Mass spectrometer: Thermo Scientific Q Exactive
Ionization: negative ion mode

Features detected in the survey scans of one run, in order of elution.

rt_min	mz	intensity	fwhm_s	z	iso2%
13.04	158.939	3.2e5	11	-	-
13.04	134.895	2.1e5	10	-	-
13.04	117.929	1.5e5	10	-	-
13.04	160.935	1.1e5	10	-	-
13.04	236.953	1.1e5	11	-	-
13.04	194.030	9.4e4	19	-	-
13.04	294.993	9.0e4	19	-	-
13.04	173.009	2.6e4	21	-	-
13.05	99.926	1.8e5	46	-	-
13.05	196.895	8.1e4	10	-	-
13.05	96.939	6.9e4	9	-	-
13.05	272.883	5.8e4	10	-	-
13.05	154.940	3.8e4	11	-	-
13.05	118.927	3.3e4	12	-	-
13.05	174.934	3.2e4	8	-	-
13.05	196.904	2.9e4	9	-	-
13.05	78.936	2.6e4	11	-	-
13.06	124.052	9.4e4	2	-	-
13.06	158.082	7.8e4	2	-	-
13.06	144.067	5.6e4	2	-	-
13.06	132.924	3.4e4	12	-	-
13.06	217.108	3.1e4	143	-	-
13.06	255.197	2.6e4	5	-	-
13.07	111.009	1.8e5	26	1	-
13.07	115.921	7.6e4	11	-	-
13.08	141.071	1.5e5	2	-	-
13.08	97.000	7.3e4	5	-	-
13.08	155.063	4.0e4	15	-	-
13.08	83.049	3.7e4	37	-	-
13.08	121.072	2.8e4	16	-	-
13.08	78.981	2.7e4	14	-	-
13.10	194.946	1.2e5	28	-	-
13.10	96.939	7.4e4	6	-	-
13.10	198.918	2.8e4	36	-	-
13.11	216.928	9.7e4	40	-	-
13.11	176.936	6.1e4	24	-	-
13.12	141.071	1.4e5	2	-	-
13.13	336.887	2.9e4	21	-	-
13.15	101.061	9.0e4	532	-	-
13.15	159.965	4.1e4	26	-	-
13.16	174.947	2.6e5	46	-	-
13.16	140.963	1.0e5	12	-	-
13.16	129.092	6.9e4	529	-	-
13.17	97.000	7.1e4	8	-	-
13.17	98.974	5.2e4	41	-	-
13.17	95.010	2.7e4	14	-	-
13.25	154.940	4.1e4	12	-	-
13.25	120.987	2.6e4	11	-	-
13.27	83.001	3.3e4	5	-	-
13.30	156.998	1.2e5	52	-	-
13.30	97.000	6.1e4	8	-	-
13.30	155.064	4.1e4	15	-	-
13.30	83.049	3.7e4	12	-	-
13.30	121.072	2.7e4	14	-	-
13.31	179.038	2.3e5	61	-	-
13.33	94.951	2.8e4	11	-	-
13.34	140.963	1.5e5	7	-	-
13.34	96.939	5.8e4	6	-	-
13.34	83.001	3.6e4	6	-	-
13.34	120.987	2.7e4	14	-	-
13.35	154.940	4.0e4	11	-	-
13.39	140.964	1.4e5	3	-	-
13.39	96.939	4.8e4	3	-	-
13.39	83.001	3.2e4	4	-	-
13.42	97.000	5.1e4	15	-	-
13.45	140.963	1.5e5	7	-	-
13.45	120.987	2.7e4	77	-	-
13.49	95.011	2.6e4	14	-	-
13.59	154.940	4.2e4	22	-	-
13.59	94.951	2.9e4	25	-	-
13.60	115.004	3.0e4	25	-	-
13.64	140.963	1.5e5	9	-	-
13.64	115.077	1.4e5	529	-	-
13.64	98.974	2.7e4	6	-	-
13.78	141.071	1.4e5	9	-	-
13.78	121.072	2.8e4	68	-	-
13.79	156.998	1.4e5	109	-	-
13.79	165.041	2.9e4	69	-	-
13.81	140.963	1.5e5	6	-	-
13.84	95.011	2.7e4	23	-	-
13.85	140.964	1.5e5	8	-	-
13.87	94.951	3.0e4	18	-	-
13.88	98.974	2.7e4	8	-	-
13.93	83.049	3.6e4	50	-	-
13.94	124.052	5.6e4	6	-	-
13.94	92.034	4.7e4	3	-	-
13.94	118.051	3.4e4	4	-	-
13.94	120.987	2.9e4	37	-	-
13.94	120.038	2.7e4	4	-	-
13.94	121.073	2.7e4	20	-	-
13.98	155.063	4.2e4	25	-	-
13.98	95.010	3.2e4	61	-	-
14.04	115.004	2.7e4	18	-	-
14.11	141.071	1.3e5	5	-	-
14.15	193.026	3.5e4	18	-	-
14.15	98.974	2.6e4	6	-	-
14.18	105.955	2.9e4	51	-	-
14.21	141.070	1.5e5	22	-	-
14.24	276.931	3.1e4	145	-	-
14.27	154.940	4.2e4	41	-	-
14.27	83.001	3.6e4	41	-	-
14.28	157.123	1.9e5	529	-	-
14.28	140.963	1.5e5	27	-	-
14.30	340.924	3.9e4	110	-	-
14.33	143.108	1.6e5	529	-	-
14.36	179.038	2.2e5	54	-	-
14.42	155.064	4.1e4	16	-	-
14.47	246.981	5.3e4	129	-	-
14.48	140.963	1.5e5	5	-	-
14.48	193.026	3.2e4	38	-	-
14.50	179.038	2.0e5	3	-	-
14.57	140.963	1.5e5	6	-	-
14.57	165.040	3.0e4	8	-	-
14.60	141.070	1.5e5	6	-	-
14.60	155.063	4.2e4	45	-	-
14.68	141.071	1.4e5	4	-	-
14.69	96.939	3.1e4	8	-	-
14.70	140.963	1.3e5	6	-	-
14.72	165.041	2.6e4	9	-	-
14.74	141.070	1.5e5	6	-	-
14.75	171.139	1.2e5	384	-	-
14.77	140.963	1.5e5	6	-	-
14.79	95.011	2.8e4	9	-	-
14.81	199.170	1.4e5	526	-	-
14.82	141.071	1.5e5	3	-	-
14.85	140.963	1.5e5	16	-	-
14.90	94.951	3.3e4	27	-	-
14.91	140.963	1.2e5	6	-	-
14.98	204.970	5.8e4	121	-	-
15.00	140.963	5.9e4	4	-	-
15.02	280.957	4.6e4	135	-	-
15.13	140.963	1.3e5	4	-	-
15.13	198.954	8.1e4	272	-	-
15.16	179.038	2.2e5	33	-	-
15.16	162.960	2.9e4	114	-	-
15.17	95.011	3.0e4	6	-	-
15.18	83.001	3.5e4	20	-	-
15.21	140.963	1.5e5	11	-	-
15.24	193.026	2.7e4	11	-	-
15.24	155.064	2.7e4	7	-	-
15.28	95.010	3.3e4	68	-	-
15.31	193.026	3.6e4	6	-	-
15.33	155.064	3.3e4	3	-	-
15.37	120.987	3.9e4	12	-	-
15.38	144.066	2.9e5	2	-	-
15.38	158.082	2.9e5	2	-	-
15.38	92.975	2.7e5	2	-	-
15.38	171.066	2.7e5	2	-	-
15.38	140.963	2.7e5	6	-	-
15.38	92.034	2.7e5	2	-	-
15.38	185.082	2.6e5	13	1	-
15.38	159.066	2.6e5	3	-	-
15.38	131.071	2.6e5	2	-	-
15.38	112.041	2.3e5	2	-	-
15.38	113.025	2.0e5	2	-	-
15.38	157.050	2.0e5	2	-	-
15.38	131.035	1.9e5	9	-	-
15.38	137.024	1.8e5	9	-	-
15.38	124.052	1.8e5	2	-	-
15.38	126.056	1.7e5	9	-	-
15.38	172.098	1.6e5	2	-	-
15.38	72.993	1.6e5	2	-	-
15.38	173.082	1.5e5	2	-	-
15.38	116.973	1.4e5	2	-	-
15.38	127.015	1.3e5	3	-	-
15.38	145.087	1.2e5	2	-	-
15.38	99.009	1.1e5	2	-	-
15.38	102.020	1.0e5	2	-	-
15.38	153.017	1.0e5	3	-	-
15.38	137.036	9.8e4	18	-	-
15.38	159.102	9.8e4	2	-	-
15.38	118.051	9.3e4	3	-	-
15.38	112.999	8.8e4	2	-	-
15.38	94.972	8.5e4	2	-	-
15.38	122.025	8.5e4	3	-	-
15.38	88.004	8.4e4	7	-	-
15.38	141.030	8.1e4	3	-	-
15.38	100.004	8.1e4	11	-	-
15.38	142.051	7.5e4	2	-	-
15.38	86.025	6.7e4	9	-	-
15.38	127.076	6.7e4	3	-	-
15.38	243.009	6.6e4	4	-	-
15.38	169.050	6.4e4	2	-	-
15.38	143.035	6.2e4	7	-	-
15.38	127.997	5.7e4	15	-	-
15.38	110.025	5.7e4	7	-	-
15.38	186.113	5.5e4	3	-	-
15.38	197.082	5.3e4	2	-	-
15.38	110.036	4.7e4	82	-	-
15.38	112.015	4.6e4	3	-	-
15.38	155.035	4.2e4	4	-	-
15.38	255.196	3.8e4	5	-	-
15.38	139.020	3.7e4	7	-	-
15.38	213.113	3.4e4	7	-	-
15.38	152.046	3.4e4	12	-	-
15.38	239.129	3.3e4	13	-	-
15.38	140.072	3.1e4	15	-	-
15.38	147.066	3.0e4	17	-	-
15.38	139.015	3.0e4	12	-	-
15.38	136.863	3.0e4	11	-	-
15.38	162.020	2.8e4	9	-	-
15.38	201.149	2.8e4	12	-	-
15.38	211.097	2.7e4	6	-	-
15.38	227.165	2.7e4	7	-	-
15.38	170.082	2.7e4	23	-	-
15.38	305.023	2.7e4	13	-	-
15.38	172.106	2.7e4	4	-	-
15.39	121.072	3.4e4	67	-	-
15.40	141.070	1.7e5	8	-	-
15.40	74.024	1.4e5	26	-	-
15.40	105.955	3.5e4	24	-	-
15.41	213.015	5.8e4	373	-	-
15.41	205.072	5.3e4	20	-	-
15.41	115.004	4.3e4	17	-	-
15.41	83.049	3.6e4	9	-	-
15.41	83.001	3.5e4	6	-	-
15.42	156.944	2.9e4	46	-	-
15.43	158.939	1.6e5	26	-	-
15.43	154.940	3.5e4	6	-	-
15.43	121.073	3.3e4	15	-	-
15.43	240.871	3.2e4	24	-	-
15.44	260.976	7.2e4	56	-	-
15.45	141.071	1.5e5	6	-	-
15.46	94.030	3.0e5	2	-	-
15.46	109.041	3.0e5	5	-	-
15.46	95.025	2.4e5	2	-	-
15.46	135.045	2.3e5	7	-	-
15.46	124.052	2.3e5	2	-	-
15.46	123.056	2.1e5	4	-	-
15.46	130.060	2.0e5	6	-	-
15.46	132.868	1.7e5	14	-	-
15.46	269.212	1.5e5	2	-	-
15.46	82.041	1.4e5	21	-	-
15.46	391.021	1.2e5	3	-	-
15.46	108.046	1.2e5	2	-	-
15.46	213.150	1.2e5	2	-	-
15.46	184.098	1.1e5	15	-	-
15.46	134.865	9.7e4	13	-	-
15.46	136.040	9.3e4	22	-	-
15.46	137.072	9.1e4	2	-	-
15.46	99.047	9.1e4	2	-	-
15.46	125.036	9.0e4	6	-	-
15.46	128.045	8.9e4	2	-	-
15.46	118.030	8.2e4	2	-	-
15.46	114.020	7.8e4	17	-	-
15.46	124.040	7.6e4	2	-	-
15.46	151.051	7.5e4	6	-	-
15.46	150.056	7.3e4	18	-	-
15.46	144.045	7.0e4	16	-	-
15.46	137.061	6.7e4	2	-	-
15.46	199.134	6.4e4	20	-	-
15.46	112.051	6.3e4	3	-	-
15.46	134.866	5.4e4	14	-	-
15.46	120.987	5.1e4	68	-	-
15.46	122.061	5.1e4	13	-	-
15.46	129.077	5.1e4	2	-	-
15.46	221.155	4.9e4	3	-	-
15.46	109.030	4.7e4	4	-	-
15.46	165.067	4.6e4	12	-	-
15.46	92.025	4.2e4	22	-	-
15.46	257.139	4.0e4	18	-	-
15.46	241.108	3.9e4	18	-	-
15.46	138.067	3.8e4	6	-	-
15.46	136.863	3.7e4	8	-	-
15.46	91.030	3.5e4	3	-	-
15.46	111.056	3.5e4	3	-	-
15.46	83.050	3.5e4	12	-	-
15.46	352.213	3.5e4	20	-	-
15.46	138.056	3.1e4	27	-	-
15.46	163.076	2.7e4	55	-	-
15.46	136.077	2.7e4	2	-	-
15.46	253.217	2.7e4	15	-	-
15.46	165.997	2.7e4	15	-	-
15.46	225.113	2.6e4	20	-	-
15.47	314.946	4.3e4	20	-	-
15.48	135.045	8.2e4	9	-	-
15.48	196.994	7.6e4	76	-	-
15.48	299.006	3.3e4	16	-	-
15.49	174.955	5.0e4	103	-	-
15.49	132.982	3.5e4	17	-	-
15.49	232.924	2.8e4	16	-	-
15.50	140.964	1.6e5	5	-	-
15.50	173.957	8.2e4	63	-	-
15.51	224.803	5.6e4	14	-	-
15.51	505.988	3.2e4	21	-	-
15.52	77.015	6.7e4	2	-	-
15.53	215.837	1.0e5	15	-	-
15.53	115.004	5.7e4	13	-	-
15.53	278.000	4.4e4	11	-	-
15.54	174.992	2.0e5	13	-	-
15.54	96.976	1.9e5	12	-	-
15.54	179.056	7.9e4	13	-	-
15.54	177.040	5.5e4	20	-	-
15.54	313.931	5.5e4	7	-	-
15.54	217.836	4.9e4	13	-	-
15.54	189.040	3.6e4	58	-	-
15.54	208.934	3.3e4	12	-	-
15.55	163.025	8.4e4	13	-	-
15.55	98.972	8.2e4	6	-	-
15.55	173.009	7.1e4	12	-	-
15.55	205.035	7.0e4	12	-	-
15.55	298.931	6.2e4	11	-	-
15.55	114.934	5.5e4	15	-	-
15.55	276.895	4.7e4	13	-	-
15.56	194.030	2.7e5	13	1	-
15.56	99.926	1.8e5	16	-	-
15.56	117.929	1.3e5	9	-	-
15.56	143.915	9.2e4	9	-	-
15.56	78.936	7.4e4	8	-	-
15.56	254.959	4.6e4	8	-	-
15.56	149.045	3.2e4	22	-	-
15.57	98.025	3.1e5	2	-	-
15.57	134.895	2.2e5	10	-	-
15.57	116.035	2.2e5	2	-	-
15.57	92.034	1.4e5	2	-	-
15.57	144.067	8.6e4	2	-	-
15.57	77.015	8.1e4	3	-	-
15.57	136.892	7.2e4	7	-	-
15.57	76.012	6.4e4	4	-	-
15.57	434.864	3.8e4	5	-	-
15.57	175.025	3.4e4	137	-	-
15.57	166.014	3.3e4	27	-	-
15.57	83.050	3.1e4	8	-	-
15.57	219.051	3.0e4	12	-	-
15.57	141.030	2.9e4	4	-	-
15.57	168.103	2.6e4	20	-	-
15.57	456.846	2.6e4	6	-	-
15.58	197.895	1.3e5	5	1	-
15.58	314.905	1.2e5	7	-	-
15.58	292.923	9.6e4	5	-	-
15.58	198.918	9.0e4	8	-	-
15.58	178.884	8.6e4	4	-	-
15.58	412.882	6.0e4	5	-	-
15.58	174.937	4.7e4	9	-	-
15.58	158.925	4.4e4	7	-	-
15.58	334.880	3.8e4	4	-	-
15.58	198.893	3.3e4	5	-	-
15.58	275.872	3.0e4	5	-	-
15.58	135.895	3.0e4	6	-	-
15.58	182.009	2.6e4	111	-	-
15.58	454.838	2.5e4	5	-	-
15.59	216.928	2.8e5	10	-	-
15.59	274.872	2.2e5	5	-	-
15.59	159.965	1.6e5	22	-	-
15.59	314.880	9.4e4	5	-	-
15.59	336.887	7.3e4	10	-	-
15.59	356.861	3.8e4	8	-	-
15.59	165.041	2.5e4	56	-	-
15.60	236.903	8.8e4	9	-	-
15.60	242.080	5.1e4	5	-	-
15.60	80.963	4.6e4	12	-	-
15.61	297.243	8.7e4	4	-	-
15.61	271.228	7.6e4	2	-	-
15.61	224.165	7.5e4	3	-	-
15.61	173.118	7.0e4	2	-	-
15.61	187.134	3.9e4	8	-	-
15.61	213.113	3.5e4	8	-	-
15.61	201.149	3.4e4	5	-	-
15.61	107.036	3.0e4	9	-	-
15.61	168.043	3.0e4	9	-	-
15.61	165.078	2.9e4	20	-	-
15.61	161.913	2.8e4	8	-	-
15.61	155.108	2.8e4	9	-	-
15.62	140.977	3.2e4	19	-	-
15.65	358.887	3.4e4	19	-	-
15.65	380.869	3.3e4	30	-	-
15.66	280.909	4.8e4	27	-	-
15.66	301.217	4.7e4	40	-	-
15.66	115.921	3.5e4	23	-	-
15.67	190.936	3.6e4	3	-	-
15.68	176.944	5.7e4	95	-	-
15.71	106.041	1.1e5	10	-	-
15.71	135.045	8.9e4	9	-	-
15.71	155.064	5.5e4	6	-	-
15.71	271.228	5.1e4	3	-	-
15.71	121.073	2.8e4	6	-	-
15.71	239.129	2.8e4	6	-	-
15.75	278.920	6.3e4	86	-	-
15.76	299.201	5.7e4	31	-	-
15.76	139.051	2.9e4	28	-	-
15.77	141.070	1.1e5	16	-	-
15.77	97.000	1.1e5	4	-	-
15.77	155.063	6.7e4	9	-	-
15.77	346.260	4.1e4	18	-	-
15.77	303.233	3.7e4	18	-	-
15.77	156.936	3.2e4	46	-	-
15.77	196.073	2.7e4	41	-	-
15.78	200.943	1.2e5	82	-	-
15.78	127.051	3.2e4	28	-	-
15.83	175.946	8.9e4	127	-	-
15.83	198.983	4.8e4	81	-	-
15.83	338.887	3.1e4	109	-	-
15.85	356.898	3.8e4	127	-	-
15.85	176.951	3.0e4	43	-	-
15.86	135.045	9.3e4	7	-	-
15.87	102.056	9.0e4	46	-	-
15.89	295.997	3.2e4	59	-	-
15.90	92.034	7.2e4	2	-	-
15.90	114.020	5.0e4	21	-	-
15.90	118.051	4.2e4	5	-	-
